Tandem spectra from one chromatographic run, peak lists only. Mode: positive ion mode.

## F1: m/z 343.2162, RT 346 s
131.050 -- 999 / 113.079 -- 500 / 98.973 -- 495 / 161.056 -- 477 / 139.086 -- 468 / 81.072 -- 458 / 341.200 -- 427 / 131.086 -- 418 / 114.094 -- 404 / 104.057 -- 395 / 132.049 -- 391 / 240.231 -- 381 / 243.081 -- 377 / 105.067 -- 363

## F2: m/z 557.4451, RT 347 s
521.446 -- 999 / 95.084 -- 961 / 331.267 -- 956 / 539.441 -- 882 / 187.146 -- 878 / 161.132 -- 876 / 189.168 -- 712 / 175.148 -- 692 / 131.086 -- 686 / 109.100 -- 670 / 373.307 -- 652 / 231.207 -- 633 / 173.134 -- 623 / 279.229 -- 611 / 119.082 -- 609 / 291.234 -- 607 / 303.236 -- 582 / 473.367 -- 571

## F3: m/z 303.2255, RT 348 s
212.235 -- 999 / 91.053 -- 642 / 133.099 -- 337 / 189.164 -- 329 / 105.070 -- 293 / 213.239 -- 287 / 119.085 -- 281 / 147.116 -- 226 / 121.101 -- 223 / 109.101 -- 216 / 93.068 -- 195 / 107.083 -- 192 / 175.149 -- 158 / 229.196 -- 158 / 173.134 -- 154 / 184.073 -- 141 / 134.103 -- 138 / 159.115 -- 128

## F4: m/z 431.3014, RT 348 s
145.059 -- 999 / 331.223 -- 563 / 280.262 -- 459 / 339.221 -- 408 / 106.049 -- 400 / 240.101 -- 344 / 116.033 -- 338 / 251.235 -- 266 / 355.225 -- 243 / 233.227 -- 221 / 184.067 -- 213 / 373.232 -- 209 / 295.151 -- 185 / 135.112 -- 167 / 163.071 -- 161 / 298.275 -- 153 / 413.299 -- 149 / 163.143 -- 143

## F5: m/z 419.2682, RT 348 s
335.188 -- 999 / 384.332 -- 346 / 317.178 -- 330 / 165.094 -- 311 / 339.222 -- 303 / 353.205 -- 254 / 402.352 -- 227 / 401.346 -- 184 / 417.251 -- 142 / 346.152 -- 140 / 145.103 -- 119 / 328.268 -- 113 / 240.091 -- 112 / 189.007 -- 106 / 107.070 -- 104 / 317.262 -- 103 / 258.148 -- 102 / 109.095 -- 101

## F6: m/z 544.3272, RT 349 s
184.072 -- 999 / 146.980 -- 454 / 339.291 -- 267 / 485.265 -- 186 / 104.106 -- 121 / 340.294 -- 74 / 86.095 -- 59 / 124.999 -- 53 / 528.337 -- 41 / 121.099 -- 39 / 135.117 -- 37 / 247.246 -- 35 / 163.145 -- 31 / 185.080 -- 31 / 206.054 -- 30 / 510.098 -- 30 / 147.119 -- 28 / 269.114 -- 28

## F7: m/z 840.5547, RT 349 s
544.335 -- 999 / 485.266 -- 734 / 146.982 -- 402 / 545.341 -- 248 / 339.292 -- 180 / 486.263 -- 92 / 104.106 -- 84 / 546.331 -- 73 / 545.273 -- 69 / 340.292 -- 59 / 487.268 -- 58 / 361.269 -- 49 / 485.195 -- 46 / 531.295 -- 44 / 147.986 -- 43 / 164.994 -- 38 / 517.330 -- 37 / 155.067 -- 36

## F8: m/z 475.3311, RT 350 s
196.060 -- 999 / 165.090 -- 946 / 178.048 -- 480 / 205.120 -- 393 / 160.036 -- 169 / 472.304 -- 140 / 197.061 -- 128 / 177.087 -- 127 / 179.052 -- 119 / 203.108 -- 119 / 201.160 -- 115 / 189.164 -- 111 / 372.254 -- 105 / 134.057 -- 98 / 137.095 -- 95 / 191.103 -- 92 / 217.120 -- 90 / 455.297 -- 83

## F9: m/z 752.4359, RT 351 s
308.091 -- 999 / 179.047 -- 590 / 165.090 -- 356 / 233.058 -- 212 / 309.093 -- 115 / 162.020 -- 105 / 427.357 -- 53 / 166.093 -- 52 / 245.058 -- 49 / 181.043 -- 34 / 310.091 -- 29 / 130.050 -- 29 / 290.080 -- 26 / 180.049 -- 26 / 291.064 -- 24 / 205.117 -- 23

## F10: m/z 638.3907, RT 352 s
134.059 -- 999 / 152.070 -- 944 / 343.228 -- 144 / 469.327 -- 124 / 636.399 -- 102 / 134.037 -- 95 / 393.258 -- 95 / 343.191 -- 77 / 153.071 -- 76 / 217.159 -- 73 / 201.164 -- 71 / 149.127 -- 71 / 204.145 -- 69 / 135.064 -- 64 / 91.054 -- 61 / 354.109 -- 59 / 187.152 -- 59 / 205.162 -- 59

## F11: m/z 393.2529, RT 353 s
95.086 -- 999 / 107.047 -- 932 / 121.100 -- 887 / 155.068 -- 685 / 129.067 -- 506 / 353.191 -- 484 / 203.022 -- 466 / 358.310 -- 457 / 149.138 -- 452 / 91.053 -- 417 / 189.126 -- 417 / 159.117 -- 408 / 335.193 -- 399 / 93.070 -- 385 / 199.149 -- 385 / 85.028 -- 376 / 188.145 -- 376 / 337.213 -- 376

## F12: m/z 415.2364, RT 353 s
313.212 -- 999 / 314.214 -- 234 / 145.103 -- 170 / 107.083 -- 130 / 159.114 -- 118 / 335.189 -- 114 / 355.231 -- 111 / 147.118 -- 107 / 215.181 -- 104 / 320.251 -- 99 / 244.216 -- 88 / 149.128 -- 85 / 169.101 -- 84 / 259.172 -- 84 / 338.208 -- 84 / 93.071 -- 82 / 337.195 -- 77 / 339.229 -- 75

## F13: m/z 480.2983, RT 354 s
339.289 -- 999 / 340.293 -- 228 / 165.090 -- 197 / 308.295 -- 193 / 309.297 -- 50 / 135.115 -- 40 / 205.121 -- 34 / 144.081 -- 33 / 265.253 -- 32 / 121.099 -- 32 / 109.099 -- 29 / 166.093 -- 28 / 98.981 -- 26 / 155.008 -- 25 / 341.297 -- 25 / 173.019 -- 24 / 107.086 -- 23 / 216.065 -- 21

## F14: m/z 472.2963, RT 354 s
196.060 -- 999 / 178.049 -- 470 / 160.038 -- 90 / 197.064 -- 88 / 179.051 -- 67 / 134.058 -- 55 / 153.042 -- 48 / 454.296 -- 42 / 132.041 -- 39 / 372.255 -- 33 / 354.239 -- 28 / 412.278 -- 24 / 180.055 -- 21 / 147.118 -- 20

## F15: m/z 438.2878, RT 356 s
266.284 -- 999 / 284.295 -- 232 / 267.286 -- 172 / 364.264 -- 62 / 155.013 -- 57 / 285.296 -- 51 / 98.983 -- 38 / 268.291 -- 28 / 142.027 -- 25 / 420.289 -- 20 / 84.080 -- 20

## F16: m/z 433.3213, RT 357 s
289.215 -- 999 / 283.242 -- 512 / 189.162 -- 402 / 301.251 -- 289 / 161.132 -- 218 / 147.117 -- 190 / 175.148 -- 189 / 213.163 -- 165 / 284.248 -- 151 / 159.114 -- 138 / 187.148 -- 136 / 290.219 -- 125 / 145.097 -- 123 / 121.098 -- 119 / 201.161 -- 118 / 271.207 -- 117 / 173.132 -- 111 / 149.130 -- 101

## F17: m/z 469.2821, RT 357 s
155.010 -- 999 / 98.983 -- 390 / 196.060 -- 177 / 178.048 -- 88 / 189.124 -- 62 / 173.018 -- 56 / 229.049 -- 47 / 156.014 -- 46 / 160.039 -- 41 / 449.284 -- 36 / 134.060 -- 35 / 190.127 -- 28 / 327.288 -- 27 / 150.097 -- 24 / 372.249 -- 21

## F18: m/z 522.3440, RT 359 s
184.073 -- 999 / 104.105 -- 151 / 185.076 -- 54 / 124.999 -- 50 / 504.345 -- 36 / 339.289 -- 33 / 258.110 -- 25

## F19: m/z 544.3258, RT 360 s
485.264 -- 999 / 104.106 -- 236 / 486.267 -- 226 / 146.980 -- 172 / 339.288 -- 172 / 184.073 -- 60 / 340.292 -- 47 / 487.269 -- 34 / 441.237 -- 33 / 504.347 -- 25

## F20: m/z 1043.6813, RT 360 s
522.356 -- 999 / 523.359 -- 258 / 184.073 -- 192 / 104.105 -- 88 / 504.347 -- 49 / 524.361 -- 43

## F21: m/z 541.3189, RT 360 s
485.264 -- 999 / 104.106 -- 377 / 339.289 -- 244 / 146.981 -- 169 / 144.079 -- 124 / 504.344 -- 87 / 184.073 -- 63 / 486.269 -- 56 / 475.213 -- 47 / 240.099 -- 47 / 339.222 -- 42 / 379.309 -- 40 / 216.979 -- 34 / 86.095 -- 32 / 441.240 -- 26 / 505.348 -- 25 / 145.085 -- 23 / 504.282 -- 23

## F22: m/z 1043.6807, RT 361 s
522.355 -- 999 / 523.358 -- 250 / 184.073 -- 230 / 104.105 -- 106 / 504.345 -- 50 / 524.361 -- 44

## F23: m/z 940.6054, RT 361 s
544.337 -- 999 / 485.264 -- 512 / 545.340 -- 275 / 104.105 -- 174 / 486.268 -- 118 / 546.342 -- 49 / 522.354 -- 30

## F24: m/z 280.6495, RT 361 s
184.073 -- 999 / 190.962 -- 315 / 104.105 -- 302 / 216.978 -- 277 / 124.998 -- 243 / 198.966 -- 237 / 172.953 -- 184 / 136.929 -- 166 / 180.956 -- 137 / 228.977 -- 118 / 130.999 -- 115 / 112.991 -- 113 / 86.094 -- 95 / 149.010 -- 84 / 162.946 -- 81 / 154.940 -- 79 / 210.966 -- 70 / 192.957 -- 70

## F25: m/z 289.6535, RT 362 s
184.073 -- 999 / 256.004 -- 878 / 214.941 -- 853 / 237.987 -- 403 / 231.927 -- 382 / 124.997 -- 349 / 240.099 -- 317 / 188.925 -- 303 / 196.930 -- 303 / 104.105 -- 290 / 252.955 -- 286 / 272.996 -- 242 / 232.954 -- 216 / 233.933 -- 213 / 135.117 -- 168 / 234.949 -- 156 / 259.998 -- 155 / 131.085 -- 154

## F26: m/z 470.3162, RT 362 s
85.027 -- 999 / 144.101 -- 791 / 98.983 -- 591 / 155.010 -- 583 / 183.065 -- 482 / 91.053 -- 428 / 131.084 -- 419 / 117.071 -- 394 / 119.084 -- 356 / 145.099 -- 354 / 95.084 -- 317 / 93.070 -- 310 / 105.067 -- 310 / 129.068 -- 299 / 143.085 -- 283 / 133.100 -- 253 / 109.099 -- 220 / 159.113 -- 219

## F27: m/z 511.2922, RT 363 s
339.289 -- 999 / 340.293 -- 210 / 155.010 -- 135 / 184.073 -- 130 / 98.983 -- 71 / 173.020 -- 71 / 121.099 -- 47 / 109.099 -- 42 / 265.251 -- 37 / 135.115 -- 25 / 247.058 -- 23 / 107.083 -- 22 / 95.084 -- 21 / 247.244 -- 21

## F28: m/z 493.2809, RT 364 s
184.073 -- 999 / 155.010 -- 810 / 339.288 -- 564 / 195.002 -- 384 / 98.984 -- 353 / 165.091 -- 221 / 104.105 -- 204 / 340.297 -- 129 / 196.060 -- 119 / 135.116 -- 111 / 109.100 -- 111 / 202.056 -- 107 / 93.071 -- 91 / 137.130 -- 82 / 265.255 -- 82 / 313.278 -- 82 / 177.085 -- 79 / 163.072 -- 76

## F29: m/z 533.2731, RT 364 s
195.002 -- 999 / 339.287 -- 704 / 356.294 -- 531 / 176.991 -- 436 / 184.075 -- 360 / 514.435 -- 253 / 340.297 -- 193 / 441.239 -- 183 / 357.300 -- 135 / 197.164 -- 133 / 269.042 -- 124 / 104.104 -- 100 / 515.430 -- 100 / 515.277 -- 92 / 379.282 -- 84 / 475.231 -- 83 / 460.251 -- 82 / 531.363 -- 79

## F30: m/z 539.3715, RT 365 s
144.080 -- 999 / 379.310 -- 304 / 145.084 -- 130 / 236.237 -- 96 / 380.315 -- 83 / 248.235 -- 65 / 408.310 -- 48 / 348.289 -- 41 / 184.075 -- 24 / 137.129 -- 24 / 475.211 -- 23

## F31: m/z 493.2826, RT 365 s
184.074 -- 999 / 251.032 -- 418 / 339.290 -- 332 / 176.991 -- 307 / 104.105 -- 264 / 195.001 -- 220 / 155.008 -- 209 / 491.274 -- 175 / 219.075 -- 153 / 202.053 -- 149 / 156.048 -- 147 / 95.081 -- 142 / 121.099 -- 120 / 165.090 -- 100 / 491.329 -- 90 / 123.119 -- 83 / 196.060 -- 83 / 313.272 -- 83

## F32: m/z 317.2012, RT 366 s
179.033 -- 999 / 190.965 -- 175 / 107.049 -- 145 / 135.045 -- 117 / 136.933 -- 109 / 180.034 -- 102 / 123.043 -- 90 / 187.107 -- 82 / 136.049 -- 79 / 178.080 -- 77 / 147.078 -- 72 / 172.953 -- 70 / 105.067 -- 69 / 206.047 -- 69 / 119.083 -- 69 / 187.059 -- 66 / 130.999 -- 65 / 203.139 -- 62

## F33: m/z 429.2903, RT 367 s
411.287 -- 999 / 267.174 -- 423 / 393.277 -- 387 / 285.184 -- 366 / 229.157 -- 309 / 412.293 -- 304 / 173.096 -- 280 / 315.229 -- 275 / 185.134 -- 246 / 181.120 -- 227 / 145.100 -- 218 / 297.220 -- 209 / 121.064 -- 179 / 165.127 -- 170 / 107.083 -- 144 / 203.145 -- 144 / 199.148 -- 144 / 197.131 -- 142

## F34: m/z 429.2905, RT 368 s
411.289 -- 999 / 267.174 -- 479 / 393.279 -- 413 / 229.158 -- 308 / 315.232 -- 299 / 412.292 -- 294 / 285.185 -- 282 / 185.132 -- 235 / 297.221 -- 226 / 165.126 -- 219 / 181.122 -- 207 / 173.096 -- 205 / 147.115 -- 187 / 107.084 -- 184 / 295.205 -- 182 / 121.063 -- 174 / 145.100 -- 161 / 159.116 -- 161

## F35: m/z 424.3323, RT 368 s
111.079 -- 999 / 147.115 -- 836 / 161.131 -- 836 / 175.147 -- 809 / 85.026 -- 740 / 145.100 -- 613 / 107.084 -- 513 / 121.102 -- 497 / 119.087 -- 461 / 189.160 -- 438 / 177.162 -- 428 / 144.101 -- 384 / 201.161 -- 371 / 369.312 -- 365 / 203.178 -- 363 / 109.101 -- 335 / 159.117 -- 335 / 219.173 -- 334

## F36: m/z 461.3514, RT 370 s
165.091 -- 999 / 166.093 -- 195 / 205.119 -- 191 / 189.093 -- 159 / 219.137 -- 147 / 191.106 -- 122 / 231.134 -- 122 / 161.094 -- 107 / 177.087 -- 106 / 151.075 -- 95 / 217.122 -- 90 / 175.107 -- 79 / 95.082 -- 78 / 203.104 -- 77 / 185.134 -- 75 / 149.095 -- 73 / 123.121 -- 70 / 137.096 -- 66

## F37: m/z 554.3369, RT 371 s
151.075 -- 999 / 191.104 -- 275 / 126.021 -- 146 / 189.130 -- 120 / 152.078 -- 85 / 205.121 -- 76 / 429.341 -- 59 / 109.099 -- 53 / 279.267 -- 50 / 175.111 -- 48 / 130.083 -- 47 / 404.287 -- 46 / 411.331 -- 42 / 147.112 -- 38 / 177.087 -- 38 / 203.141 -- 35 / 206.119 -- 35 / 149.090 -- 35

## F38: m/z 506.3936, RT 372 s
104.106 -- 999 / 132.100 -- 205 / 184.072 -- 84 / 503.358 -- 65 / 105.108 -- 64 / 504.356 -- 25 / 145.100 -- 24 / 86.096 -- 23 / 337.193 -- 21

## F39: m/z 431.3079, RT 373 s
271.206 -- 999 / 253.195 -- 688 / 254.199 -- 226 / 157.102 -- 201 / 255.212 -- 199 / 145.101 -- 192 / 173.131 -- 175 / 147.117 -- 154 / 159.114 -- 137 / 413.298 -- 133 / 272.207 -- 128 / 175.110 -- 127 / 109.101 -- 123 / 171.118 -- 115 / 121.101 -- 108 / 197.130 -- 100 / 185.130 -- 100 / 133.099 -- 95

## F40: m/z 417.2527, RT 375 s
137.058 -- 999 / 337.205 -- 793 / 357.238 -- 784 / 415.244 -- 735 / 177.090 -- 605 / 313.210 -- 377 / 315.229 -- 330 / 317.247 -- 308 / 355.217 -- 304 / 119.084 -- 275 / 151.076 -- 265 / 319.200 -- 260 / 163.074 -- 216 / 400.329 -- 210 / 131.087 -- 196 / 229.049 -- 188 / 173.127 -- 186 / 227.055 -- 181

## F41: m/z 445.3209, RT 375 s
151.074 -- 999 / 191.103 -- 291 / 430.391 -- 118 / 152.076 -- 117 / 178.048 -- 109 / 205.122 -- 106 / 177.091 -- 104 / 429.386 -- 103 / 196.056 -- 70 / 149.099 -- 69 / 192.109 -- 67 / 150.097 -- 66 / 165.090 -- 66 / 109.102 -- 59 / 443.342 -- 50 / 203.103 -- 47 / 95.083 -- 44 / 149.126 -- 39

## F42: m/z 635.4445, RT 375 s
355.215 -- 999 / 337.205 -- 680 / 356.219 -- 199 / 261.098 -- 166 / 338.209 -- 92 / 319.197 -- 61 / 339.190 -- 60 / 373.226 -- 56 / 243.090 -- 50 / 378.232 -- 38 / 353.187 -- 37 / 635.450 -- 36 / 317.207 -- 35 / 351.178 -- 30 / 357.210 -- 29 / 321.240 -- 28 / 374.223 -- 26 / 225.078 -- 22

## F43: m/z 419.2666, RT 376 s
417.259 -- 999 / 357.233 -- 388 / 359.258 -- 296 / 177.089 -- 249 / 337.203 -- 206 / 137.056 -- 188 / 191.107 -- 164 / 317.243 -- 158 / 109.100 -- 152 / 358.240 -- 145 / 193.123 -- 115 / 341.243 -- 113 / 125.019 -- 102 / 151.074 -- 95 / 145.099 -- 93 / 146.980 -- 86 / 369.193 -- 86 / 333.178 -- 85

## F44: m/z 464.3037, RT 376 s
292.302 -- 999 / 310.310 -- 378 / 293.299 -- 240 / 311.317 -- 111 / 189.131 -- 98 / 165.092 -- 72 / 95.083 -- 66 / 337.202 -- 66 / 149.096 -- 51 / 122.098 -- 50 / 390.271 -- 49 / 333.300 -- 47 / 179.072 -- 45 / 430.292 -- 45 / 257.224 -- 43 / 149.130 -- 40 / 126.039 -- 39 / 208.202 -- 37

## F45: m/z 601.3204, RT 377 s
341.305 -- 999 / 342.308 -- 257 / 155.010 -- 178 / 267.271 -- 47 / 173.022 -- 46 / 261.039 -- 38 / 98.983 -- 38 / 109.027 -- 24 / 343.312 -- 21

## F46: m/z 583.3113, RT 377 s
155.009 -- 999 / 341.305 -- 254 / 558.017 -- 203 / 98.980 -- 116 / 95.085 -- 61 / 109.028 -- 57 / 317.060 -- 57 / 477.238 -- 57 / 429.336 -- 50 / 125.133 -- 50 / 184.075 -- 49 / 267.270 -- 48 / 342.308 -- 47 / 429.300 -- 44 / 249.267 -- 41 / 581.409 -- 41 / 165.092 -- 40 / 209.081 -- 39

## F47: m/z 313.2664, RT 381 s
95.085 -- 999 / 147.117 -- 801 / 107.083 -- 782 / 91.053 -- 708 / 105.068 -- 691 / 121.100 -- 600 / 109.099 -- 565 / 133.100 -- 486 / 119.084 -- 444 / 135.115 -- 429 / 93.068 -- 408 / 113.059 -- 381 / 161.132 -- 229 / 81.067 -- 188 / 95.047 -- 174 / 175.149 -- 164 / 97.061 -- 158 / 219.210 -- 145

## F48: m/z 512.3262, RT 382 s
177.126 -- 999 / 494.326 -- 919 / 236.091 -- 823 / 184.073 -- 815 / 341.282 -- 729 / 135.116 -- 719 / 323.272 -- 589 / 149.131 -- 498 / 136.038 -- 448 / 154.049 -- 419 / 147.115 -- 415 / 121.100 -- 394 / 189.164 -- 388 / 218.081 -- 377 / 191.143 -- 364 / 161.131 -- 362 / 203.177 -- 317 / 250.106 -- 305

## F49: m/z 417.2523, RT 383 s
315.229 -- 999 / 370.310 -- 919 / 357.237 -- 516 / 339.231 -- 473 / 137.059 -- 221 / 177.091 -- 196 / 371.309 -- 175 / 316.233 -- 161 / 387.341 -- 135 / 358.245 -- 132 / 147.115 -- 102 / 125.021 -- 100 / 415.246 -- 98 / 121.099 -- 91 / 110.059 -- 84 / 356.331 -- 81 / 191.105 -- 77 / 245.222 -- 77

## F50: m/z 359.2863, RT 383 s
135.115 -- 999 / 149.131 -- 678 / 121.100 -- 567 / 107.084 -- 525 / 109.099 -- 501 / 163.148 -- 427 / 95.084 -- 308 / 93.067 -- 290 / 133.099 -- 286 / 147.116 -- 245 / 189.165 -- 234 / 195.139 -- 215 / 123.117 -- 201 / 161.132 -- 194 / 159.116 -- 185 / 323.272 -- 182 / 187.147 -- 163 / 181.124 -- 150

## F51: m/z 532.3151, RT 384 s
372.252 -- 999 / 354.242 -- 326 / 373.258 -- 230 / 242.118 -- 140 / 355.248 -- 99 / 166.048 -- 60 / 136.038 -- 51 / 243.121 -- 38 / 260.127 -- 36 / 137.132 -- 34 / 95.084 -- 33 / 374.257 -- 33 / 256.170 -- 32 / 135.116 -- 31 / 128.107 -- 29 / 148.039 -- 28 / 192.066 -- 26 / 326.249 -- 26

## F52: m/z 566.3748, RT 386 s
165.090 -- 999 / 166.094 -- 109 / 427.355 -- 107 / 205.123 -- 52 / 191.106 -- 42 / 177.089 -- 31 / 179.106 -- 28 / 428.360 -- 27 / 151.074 -- 23 / 146.059 -- 22

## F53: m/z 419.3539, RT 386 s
417.259 -- 999 / 370.309 -- 956 / 357.240 -- 400 / 371.316 -- 254 / 315.230 -- 169 / 337.205 -- 167 / 387.341 -- 146 / 110.067 -- 128 / 161.132 -- 123 / 165.088 -- 121 / 358.244 -- 117 / 147.112 -- 106 / 339.234 -- 105 / 122.056 -- 99 / 137.057 -- 88 / 177.092 -- 84 / 340.236 -- 80 / 109.100 -- 73

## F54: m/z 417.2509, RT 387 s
357.237 -- 999 / 370.310 -- 920 / 315.229 -- 477 / 339.229 -- 259 / 215.179 -- 207 / 137.060 -- 205 / 135.115 -- 204 / 387.337 -- 189 / 365.316 -- 181 / 253.196 -- 160 / 105.069 -- 159 / 255.212 -- 145 / 358.242 -- 132 / 173.131 -- 120 / 197.077 -- 120 / 147.115 -- 118 / 337.206 -- 118 / 185.133 -- 115

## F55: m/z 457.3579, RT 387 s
439.355 -- 999 / 189.164 -- 826 / 165.090 -- 794 / 149.094 -- 565 / 235.169 -- 534 / 177.161 -- 523 / 221.186 -- 493 / 135.119 -- 456 / 95.085 -- 426 / 249.187 -- 419 / 337.201 -- 402 / 144.078 -- 400 / 123.118 -- 387 / 121.101 -- 381 / 161.092 -- 380 / 107.084 -- 361 / 203.149 -- 344 / 203.177 -- 327

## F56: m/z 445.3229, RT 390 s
151.074 -- 999 / 149.095 -- 223 / 165.090 -- 163 / 85.028 -- 117 / 152.078 -- 100 / 137.096 -- 79 / 196.063 -- 67 / 189.126 -- 63 / 443.275 -- 60 / 177.088 -- 58 / 123.081 -- 55 / 135.079 -- 53 / 150.097 -- 48 / 205.127 -- 46 / 191.106 -- 45 / 147.115 -- 39 / 109.101 -- 38 / 215.148 -- 32

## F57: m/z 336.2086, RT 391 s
136.038 -- 999 / 108.044 -- 153 / 110.059 -- 152 / 318.204 -- 145 / 165.132 -- 84 / 319.213 -- 76 / 155.056 -- 47 / 119.082 -- 46 / 183.174 -- 44 / 211.137 -- 42 / 218.870 -- 40 / 80.050 -- 38 / 106.076 -- 37 / 206.078 -- 36 / 137.040 -- 35 / 109.028 -- 33 / 132.091 -- 32 / 95.081 -- 32

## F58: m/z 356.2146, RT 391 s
135.043 -- 999 / 131.049 -- 263 / 103.052 -- 138 / 215.105 -- 128 / 185.059 -- 108 / 136.044 -- 92 / 175.072 -- 91 / 173.063 -- 75 / 105.066 -- 69 / 185.094 -- 67 / 159.081 -- 61 / 132.054 -- 60 / 145.100 -- 59 / 115.056 -- 58 / 196.170 -- 52 / 122.106 -- 50 / 183.082 -- 50 / 183.112 -- 48

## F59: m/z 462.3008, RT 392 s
338.186 -- 999 / 198.128 -- 726 / 211.134 -- 473 / 406.247 -- 461 / 266.191 -- 458 / 270.126 -- 418 / 334.250 -- 344 / 339.188 -- 326 / 210.126 -- 292 / 151.075 -- 218 / 279.196 -- 198 / 278.187 -- 191 / 165.090 -- 156 / 264.178 -- 156 / 149.097 -- 142 / 199.130 -- 121 / 130.062 -- 118 / 191.109 -- 100

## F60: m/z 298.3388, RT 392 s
186.222 -- 999 / 158.191 -- 478 / 156.174 -- 155 / 184.205 -- 109 / 107.078 -- 108 / 128.060 -- 70 / 119.084 -- 55 / 137.968 -- 52 / 184.167 -- 51 / 187.225 -- 51 / 219.091 -- 47

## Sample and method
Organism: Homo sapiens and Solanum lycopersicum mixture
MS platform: maXis
Material: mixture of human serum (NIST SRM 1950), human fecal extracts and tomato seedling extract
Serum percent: 25
Extract: 70/30 methanol/water, SPE Oasis HLB
Title: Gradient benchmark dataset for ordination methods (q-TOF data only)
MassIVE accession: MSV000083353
